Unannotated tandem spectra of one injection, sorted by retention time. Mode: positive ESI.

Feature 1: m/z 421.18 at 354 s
95.0853/370
99.0435/330
107.0848/378
109.0645/475
119.0850/387
123.0799/417
135.0798/358
145.1008/372
147.0795/348
173.0954/454
189.0906/357
215.1062/339
297.1468/335
357.1687/481
385.1599/478
403.1726/798
404.1776/335
421.1859/1000

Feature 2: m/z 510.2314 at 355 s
107.0853/478
109.0644/426
123.0802/414
135.0797/397
137.0591/367
145.1008/360
161.0956/357
163.0747/421
175.0751/372
175.1103/410
177.0903/353
189.0906/508
199.1109/380
429.1861/622
457.1746/730
457.2272/443
475.1939/1000
493.2086/359

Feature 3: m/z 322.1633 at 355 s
95.0852/35
123.1162/36
154.0493/284
168.0648/195
182.0805/105
216.1008/62
230.1167/122
244.1321/42
245.1396/85
276.1581/788
304.1529/155
322.1632/1000

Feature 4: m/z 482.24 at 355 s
109.0644/365
123.0799/374
135.0802/417
149.0958/374
173.0951/364
177.0905/364
189.0902/364
383.1864/460
387.1394/372
401.1512/562
401.2022/459
411.1768/392
419.1655/459
429.1927/772
447.1499/1000
447.2134/722
465.1615/391
465.2127/409

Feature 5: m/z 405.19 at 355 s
109.0645/203
123.0800/202
151.0750/196
161.0958/220
173.0952/205
187.1111/217
229.1213/226
267.1366/234
299.1261/212
313.1781/205
323.1627/208
327.1575/272
341.1737/374
359.1868/237
369.1684/342
387.1344/250
387.1782/467
405.1893/1000

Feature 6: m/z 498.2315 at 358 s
109.0642/517
119.0851/412
123.0798/467
135.0798/479
149.0956/409
151.0747/396
161.0955/396
165.0907/374
177.0903/388
189.0899/362
191.1055/443
203.1057/376
385.1636/381
417.1908/385
427.2177/534
445.1777/488
445.2245/402
463.1952/1000

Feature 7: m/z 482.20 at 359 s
109.0644/436
123.0800/376
161.0952/368
163.0749/334
165.0907/377
167.0699/337
189.0903/472
203.1059/350
341.1371/323
383.1847/401
401.1489/380
401.2000/526
411.1783/450
429.1465/416
429.1925/811
447.1572/771
447.2096/1000
465.1608/494

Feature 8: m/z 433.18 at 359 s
97.0645/167
107.0852/165
109.0643/247
119.0852/178
123.0798/208
135.0799/223
147.0797/169
149.0954/170
151.0749/181
161.0949/205
173.0955/177
175.0746/176
177.0895/190
203.1051/195
309.1470/169
415.1704/315
415.2216/233
433.1838/1000

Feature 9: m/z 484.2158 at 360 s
109.0644/401
119.0849/419
121.1007/413
123.0799/434
135.0800/469
149.0954/521
161.0950/436
165.0904/414
177.0902/395
187.1113/384
189.0905/387
297.1459/386
343.1524/473
389.1592/442
403.1728/610
431.1596/857
431.2197/478
449.1754/1000

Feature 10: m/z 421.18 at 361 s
119.0850/473
121.1005/461
123.0799/596
135.0800/570
145.1003/481
149.0952/441
151.0746/455
161.0950/517
173.0952/438
283.1320/530
297.1466/495
315.1578/444
343.1532/612
357.1685/536
385.2046/432
386.1642/526
403.1711/1000
404.1768/482

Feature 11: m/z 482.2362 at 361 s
109.0646/379
123.0800/392
135.0799/422
149.0956/356
165.0908/340
173.0957/342
177.0903/354
189.0902/363
241.1220/343
383.1834/466
401.1499/532
401.2014/601
411.1764/443
419.1623/484
429.1914/549
447.1476/945
447.2122/1000
465.1627/461

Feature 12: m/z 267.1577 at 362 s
123.1162/53
139.0745/44
203.1421/62
221.1527/494
249.1473/1000
267.1577/182

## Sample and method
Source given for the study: environmental samples
Mass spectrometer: Q Exactive
Sample: extract: solid phase extraction (PPL), methanol; material: soil dissolved organic matter; method: C18 reverse phase, positive mode, Q Exactive; setting: Amazon rain-forest soil
Data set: Soil DOM
